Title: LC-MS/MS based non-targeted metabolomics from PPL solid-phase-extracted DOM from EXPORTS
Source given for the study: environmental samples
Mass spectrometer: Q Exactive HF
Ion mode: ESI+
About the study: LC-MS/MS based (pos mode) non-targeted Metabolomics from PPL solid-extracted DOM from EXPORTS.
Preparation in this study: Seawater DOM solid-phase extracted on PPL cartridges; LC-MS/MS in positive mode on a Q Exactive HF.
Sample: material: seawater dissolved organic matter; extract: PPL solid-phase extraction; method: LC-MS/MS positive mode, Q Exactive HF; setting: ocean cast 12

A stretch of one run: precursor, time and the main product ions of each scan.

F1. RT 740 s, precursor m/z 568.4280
Top: m/z 74.0971
Mid: m/z 85.9261,129.9879,176.1036

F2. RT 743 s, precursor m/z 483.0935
Top: m/z 357.1474
High: m/z 80.9484
Mid: m/z 90.9772,106.8746,164.8343,277.2521,303.3174,364.3137,384.1689,398.1740

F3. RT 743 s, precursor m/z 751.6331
Top: m/z 751.6330
High: m/z 470.3608
Mid: m/z 217.8747,217.8999,276.0640,303.3273,357.1488,472.3741
Low: m/z 233.8785,497.4072

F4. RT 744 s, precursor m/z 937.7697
Top: m/z 656.4976,937.7692
High: m/z 216.8880
Mid: m/z 72.9424,303.3358,420.0307
Low: m/z 93.9418,112.0217,157.8737,178.0695

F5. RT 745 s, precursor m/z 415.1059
Top: m/z 357.1470
High: m/z 80.9485
Mid: m/z 82.9456,303.3347,398.1726
Low: m/z 69.9341,90.9772,217.7872,232.9659,357.1969

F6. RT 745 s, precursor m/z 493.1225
Top: m/z 357.1475
Mid: m/z 74.0968,219.8819,313.1275,357.1981,398.1745,413.3234
Low: m/z 90.9772,94.9879,190.9699

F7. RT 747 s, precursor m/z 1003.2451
Top: m/z 1003.2440
High: m/z 216.8250
Mid: m/z 156.8360,216.8510,297.3611,303.3338,341.1306

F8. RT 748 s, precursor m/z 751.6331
Top: m/z 751.6333
Mid: m/z 470.3608,472.3761
Low: m/z 127.8755,246.9923,247.3085,285.9256,303.3245,705.6707,718.1851

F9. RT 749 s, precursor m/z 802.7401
Top: m/z 186.1491
High: m/z 154.1227
Mid: m/z 74.0971,109.1017,303.3372
Low: m/z 67.0549,69.0706,90.9773,416.3529,418.3687

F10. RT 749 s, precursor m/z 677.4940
Top: m/z 74.0971
Mid: m/z 129.9887,175.0869,357.1456,665.1925

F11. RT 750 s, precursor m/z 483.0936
Top: m/z 357.1471
High: m/z 80.9483
Mid: m/z 52.9297,82.9454,90.9771,198.9644,303.3165,398.1710

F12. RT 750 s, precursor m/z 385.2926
Top: m/z 385.2932
Mid: m/z 74.0969,228.0895,229.2142,253.0704,303.3346,371.3160

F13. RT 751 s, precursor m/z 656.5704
Top: m/z 656.5703
High: m/z 375.2983,457.3763
Mid: m/z 72.9502
Low: m/z 80.9484,156.9829,164.1375,164.1510,375.3511,532.6976

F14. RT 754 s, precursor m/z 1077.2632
Top: m/z 1077.2633
Mid: m/z 166.9238,207.0520,303.3390,305.7621,357.1468,1027.3979

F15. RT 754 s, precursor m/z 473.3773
Top: m/z 74.0971
High: m/z 357.1476
Mid: m/z 57.0706,80.9484,141.9394,183.9063,327.6712,354.6870

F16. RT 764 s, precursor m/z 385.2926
Top: m/z 385.2932
Mid: m/z 74.0968,82.9458,293.0921,381.9395

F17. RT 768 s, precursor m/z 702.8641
Top: m/z 90.9773,158.9642,226.9518
High: m/z 129.9876,156.1750,219.8818,371.1623
Mid: m/z 80.9484,265.9627,303.3266

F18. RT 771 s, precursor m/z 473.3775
Top: m/z 74.0971
Mid: m/z 80.9488,190.8898,218.0989,335.2028,357.1480
Low: m/z 58.0819,83.0681,89.0950,303.3154

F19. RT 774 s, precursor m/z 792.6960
Top: m/z 792.6955
High: m/z 511.4245,513.4410
Mid: m/z 80.9486
Low: m/z 62.9166,88.0751,226.9516,350.8723,413.2036,478.8237

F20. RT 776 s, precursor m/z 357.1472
Top: m/z 357.1473
Mid: m/z 130.9431,303.3233
Low: m/z 76.9822,126.9456

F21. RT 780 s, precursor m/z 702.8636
Top: m/z 90.9772,226.9513
High: m/z 158.9642,371.1625
Mid: m/z 129.9881,211.7957,303.3362,373.1624

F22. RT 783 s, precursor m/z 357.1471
Top: m/z 357.1468
Mid: m/z 163.2101,303.3153

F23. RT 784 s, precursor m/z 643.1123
Top: m/z 371.1624
High: m/z 217.0328
Mid: m/z 90.9772,158.9639,167.1924,217.0594,294.7039,303.3279,305.8202,439.1481

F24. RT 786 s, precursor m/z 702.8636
Top: m/z 90.9771,158.9643,226.9513
High: m/z 129.9878,371.1627
Mid: m/z 80.9485,113.8435,236.9872,265.9620,288.9604

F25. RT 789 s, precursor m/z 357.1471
Top: m/z 357.1466
High: m/z 303.3304
Mid: m/z 50.8594,97.5265

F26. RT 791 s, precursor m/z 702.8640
Top: m/z 90.9772,158.9642,226.9517
High: m/z 129.9876,216.9007,371.1631
Mid: m/z 265.9630,292.8589,303.3286,362.9262

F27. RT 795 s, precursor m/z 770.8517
Top: m/z 90.9771,158.9638,226.9518
High: m/z 219.9017,371.1635
Mid: m/z 129.9882,147.1841,265.9613,362.9276,532.7989

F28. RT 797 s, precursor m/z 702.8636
Top: m/z 90.9771,158.9643,226.9517
High: m/z 129.9878,371.1613
Mid: m/z 80.9481,217.7988,217.8237,303.3205,362.9262

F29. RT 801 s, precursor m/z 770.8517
Top: m/z 90.9771,158.9642,226.9517
High: m/z 219.0979,371.1619
Mid: m/z 129.9874,216.9221,255.9351,303.3151,362.9258

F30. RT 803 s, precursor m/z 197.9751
Top: m/z 62.9825,129.9879
High: m/z 142.1591
Mid: m/z 57.0705,69.0705,85.9981,90.9769,100.9053

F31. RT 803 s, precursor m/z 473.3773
Top: m/z 74.0970
High: m/z 217.8797
Mid: m/z 80.9482,124.8295,220.1210,303.3143

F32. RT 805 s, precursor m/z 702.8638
Top: m/z 90.9772,158.9642,226.9516
High: m/z 217.9398,371.1620
Mid: m/z 74.0970,80.9481,129.9876,303.3184,362.9254

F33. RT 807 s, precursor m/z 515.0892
Top: m/z 311.1265
High: m/z 142.9386
Mid: m/z 90.9770,352.1535,379.1129
Low: m/z 86.0263,103.8556,304.8994

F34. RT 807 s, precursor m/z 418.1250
Top: m/z 142.9388,311.1267
High: m/z 62.9825,129.9878
Mid: m/z 205.0133,303.3412,323.7569,352.1531

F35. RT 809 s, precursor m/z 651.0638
Top: m/z 311.1264
High: m/z 90.9771,142.9388,379.1142
Mid: m/z 158.9646,217.1537,217.1796,226.9514,303.3204
Low: m/z 614.3444

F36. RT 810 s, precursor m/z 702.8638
Top: m/z 90.9772,158.9641,226.9518
High: m/z 74.0968,129.9877
Mid: m/z 175.2266,265.9625,371.1629,439.1401

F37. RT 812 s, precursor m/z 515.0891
Top: m/z 311.1266
High: m/z 142.9390
Mid: m/z 90.9769,218.1638,218.1880,303.3354,379.1131,467.9415
Low: m/z 99.1295,175.0457

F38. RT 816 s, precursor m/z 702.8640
Top: m/z 90.9772,158.9640,226.9515
High: m/z 129.9876
Mid: m/z 74.0970,80.9484,303.3219,362.9304,371.1631,481.0406

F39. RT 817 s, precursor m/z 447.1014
Top: m/z 311.1265
High: m/z 142.9387
Mid: m/z 90.9772,352.1541
Low: m/z 106.9507,162.1804,223.8152

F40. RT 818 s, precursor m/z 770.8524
Top: m/z 90.9773,226.9516
High: m/z 158.9643
Mid: m/z 59.8864,80.9485,129.9881,362.9248,371.1659,445.0011

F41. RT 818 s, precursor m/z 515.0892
Top: m/z 311.1263
High: m/z 142.9388
Mid: m/z 54.9621,81.0220,90.9772,235.0071

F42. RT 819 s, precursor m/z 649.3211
Top: m/z 649.3228
High: m/z 529.3704
Mid: m/z 142.9388,154.1235,186.1496,218.1619
Low: m/z 303.3330

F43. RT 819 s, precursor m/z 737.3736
Top: m/z 737.3727
High: m/z 74.0971,617.4254
Mid: m/z 57.0706,81.9284,303.3304
Low: m/z 118.9559,144.1769,552.3350

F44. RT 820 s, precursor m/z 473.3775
Top: m/z 74.0971
High: m/z 216.9872
Mid: m/z 80.9484,222.1089,303.3233

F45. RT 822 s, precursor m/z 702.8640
Top: m/z 90.9773,158.9642,226.9516
High: m/z 371.1612
Mid: m/z 129.9875,226.9260,265.9639,303.3223,362.9253
Low: m/z 213.1346

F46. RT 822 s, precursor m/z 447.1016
Top: m/z 311.1265
High: m/z 90.9771,142.9389,216.9510
Mid: m/z 103.0053,106.9503,159.0948,163.8177,174.9382,303.3278

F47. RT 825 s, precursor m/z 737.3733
Top: m/z 737.3732
High: m/z 74.0970,617.4236
Low: m/z 57.0706,75.1003,81.9283,116.8719,150.9689,402.9827,728.7096

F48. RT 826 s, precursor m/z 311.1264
Top: m/z 142.9389
High: m/z 216.8446,311.1263
Mid: m/z 303.3178
Low: m/z 124.0441,138.0316,303.3507

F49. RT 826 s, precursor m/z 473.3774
Top: m/z 74.0971
High: m/z 216.9935,303.3266
Mid: m/z 336.9954,353.4063,449.1809

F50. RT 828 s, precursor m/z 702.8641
Top: m/z 90.9772,158.9643,226.9516
Mid: m/z 129.9877,217.1431,217.1692,303.3257,355.1517,362.9253,371.1631

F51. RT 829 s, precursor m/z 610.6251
Top: m/z 282.2793
High: m/z 74.0970,281.2957,299.3056
Mid: m/z 93.9225,178.8465,293.8735,303.3336,535.0458,537.5412

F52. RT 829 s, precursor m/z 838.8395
Top: m/z 90.9771,158.9644,226.9515
High: m/z 129.9878
Mid: m/z 197.1336,265.9617,303.3239,362.9258,371.1606,402.1301

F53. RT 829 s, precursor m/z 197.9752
Top: m/z 62.9824,129.9878
High: m/z 142.1590
Mid: m/z 83.0857,85.9981,90.9770

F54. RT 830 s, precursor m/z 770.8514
Top: m/z 90.9771,158.9643,226.9517
Mid: m/z 129.9875,265.9626,303.3379,355.1523,362.9262,371.1616,643.2756

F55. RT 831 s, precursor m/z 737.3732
Top: m/z 737.3753
High: m/z 74.0969,456.3616,458.3810,617.4240
Mid: m/z 81.9283,142.1585,455.3600,457.3756,603.1387

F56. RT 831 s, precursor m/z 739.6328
Top: m/z 739.6324
High: m/z 458.3604
Mid: m/z 216.8453
Low: m/z 72.0265,74.0965,303.3116,303.3450,371.1656,458.4267

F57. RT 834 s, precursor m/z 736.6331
Top: m/z 736.6327
High: m/z 455.3609,457.3767
Low: m/z 74.0971,184.1501,184.1694,217.1567,455.2869

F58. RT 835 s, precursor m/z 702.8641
Top: m/z 90.9772,158.9641,226.9517
Mid: m/z 129.9877,223.7859,265.9600,362.9258,371.1613
Low: m/z 612.3907

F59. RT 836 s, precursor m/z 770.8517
Top: m/z 90.9773,226.9516
High: m/z 129.9878,158.9642
Mid: m/z 223.7935,255.9336,265.9601,294.9388,362.9275,371.1637

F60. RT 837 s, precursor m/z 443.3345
Top: m/z 90.9772,443.3368
High: m/z 158.9644
Mid: m/z 238.9078
Low: m/z 80.9484,159.7992,216.8992,260.8877
